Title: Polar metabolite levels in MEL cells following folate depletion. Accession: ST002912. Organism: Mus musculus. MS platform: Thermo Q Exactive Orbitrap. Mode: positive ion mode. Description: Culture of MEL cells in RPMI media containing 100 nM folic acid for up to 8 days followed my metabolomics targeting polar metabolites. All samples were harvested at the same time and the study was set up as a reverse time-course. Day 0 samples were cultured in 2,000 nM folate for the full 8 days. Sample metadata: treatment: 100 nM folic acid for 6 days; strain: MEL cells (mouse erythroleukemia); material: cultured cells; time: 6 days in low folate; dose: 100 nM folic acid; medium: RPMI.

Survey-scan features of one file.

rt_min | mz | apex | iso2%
8.40 | 171.186 | 6.3e4 | -
8.40 | 666.131 | 6.1e4 | -
8.40 | 227.102 | 6.1e4 | -
8.40 | 205.090 | 5.7e4 | -
8.40 | 133.134 | 5.4e4 | -
8.40 | 281.174 | 5.2e4 | -
8.41 | 285.013 | 8.3e4 | -
8.43 | 230.027 | 2.2e5 | -
8.43 | 173.021 | 2.0e5 | -
8.43 | 164.995 | 1.8e5 | -
8.43 | 291.021 | 1.2e5 | -
8.43 | 574.094 | 1.0e5 | -
8.43 | 98.984 | 1.0e5 | -
8.43 | 234.998 | 9.3e4 | -
8.43 | 221.113 | 8.2e4 | -
8.43 | 256.979 | 7.3e4 | -
8.43 | 273.054 | 6.5e4 | -
8.45 | 292.115 | 3.9e5 | -
8.47 | 181.008 | 7.6e4 | -
8.49 | 441.155 | 1.2e5 | -
8.51 | 284.197 | 6.1e5 | -
8.51 | 276.051 | 5.2e5 | 5
8.51 | 106.086 | 2.9e5 | -
8.51 | 339.264 | 2.5e5 | -
8.51 | 372.238 | 1.3e5 | -
8.51 | 345.188 | 1.2e5 | -
8.51 | 250.051 | 1.1e5 | -
8.51 | 90.055 | 9.0e4 | -
8.51 | 141.006 | 7.5e4 | -
8.51 | 292.025 | 6.3e4 | -
8.51 | 332.279 | 5.8e4 | -
8.51 | 390.114 | 5.2e4 | -
8.53 | 330.129 | 1.0e5 | -
8.53 | 332.075 | 6.1e4 | -
8.55 | 163.054 | 5.5e5 | -
8.55 | 260.160 | 2.9e5 | -
8.55 | 167.061 | 1.7e5 | -
8.55 | 147.168 | 1.4e5 | -
8.55 | 222.998 | 9.6e4 | -
8.55 | 252.118 | 9.4e4 | -
8.55 | 129.139 | 9.0e4 | -
8.55 | 375.187 | 8.2e4 | -
8.55 | 270.119 | 7.2e4 | -
8.55 | 246.001 | 6.9e4 | -
8.55 | 286.117 | 6.5e4 | -
8.55 | 298.033 | 5.1e4 | -
8.57 | 267.072 | 1.3e5 | -
8.57 | 348.140 | 1.1e5 | -
8.59 | 214.032 | 6.4e5 | -
8.59 | 260.171 | 4.7e5 | -
8.59 | 194.085 | 3.8e5 | -
8.59 | 174.087 | 3.0e5 | -
8.59 | 257.153 | 2.5e5 | -
8.59 | 285.083 | 1.8e5 | -
8.59 | 137.046 | 1.7e5 | -
8.59 | 395.159 | 1.6e5 | -
8.59 | 236.113 | 1.6e5 | -
8.59 | 147.076 | 1.6e5 | -
8.59 | 190.071 | 1.5e5 | -
8.59 | 405.198 | 1.5e5 | -
8.59 | 245.233 | 1.2e5 | -
8.59 | 235.092 | 1.1e5 | -
8.59 | 264.118 | 1.1e5 | -
8.59 | 241.059 | 9.8e4 | -
8.59 | 152.057 | 8.4e4 | -
8.59 | 352.117 | 7.9e4 | -
8.59 | 295.113 | 7.3e4 | -
8.59 | 340.248 | 7.2e4 | -
8.59 | 244.118 | 7.0e4 | -
8.61 | 289.048 | 9.9e4 | -
8.63 | 191.066 | 5.1e5 | -
8.63 | 401.214 | 5.0e5 | -
8.63 | 192.087 | 4.7e5 | -
8.63 | 350.101 | 3.1e5 | -
8.63 | 247.092 | 2.9e5 | -
8.63 | 313.983 | 2.7e5 | -
8.63 | 215.016 | 2.5e5 | -
8.63 | 207.061 | 2.3e5 | -
8.63 | 248.016 | 2.3e5 | -
8.63 | 258.044 | 1.9e5 | -
8.63 | 218.048 | 1.8e5 | -
8.63 | 359.092 | 1.7e5 | -
8.63 | 230.990 | 1.7e5 | -
8.63 | 219.097 | 1.6e5 | -
8.63 | 358.043 | 1.4e5 | -
8.63 | 146.027 | 1.1e5 | -
8.63 | 286.076 | 1.0e5 | -
8.63 | 231.097 | 8.7e4 | -
8.63 | 341.081 | 7.5e4 | -
8.63 | 280.066 | 7.4e4 | -
8.63 | 314.982 | 7.3e4 | -
8.63 | 331.061 | 6.6e4 | -
8.63 | 346.999 | 6.5e4 | -
8.63 | 426.141 | 6.3e4 | -
8.63 | 252.053 | 5.9e4 | -
8.63 | 378.150 | 5.3e4 | -
8.63 | 271.227 | 5.3e4 | -
8.64 | 313.050 | 9.5e4 | -
8.64 | 338.163 | 8.2e4 | -
8.64 | 313.038 | 7.5e4 | -
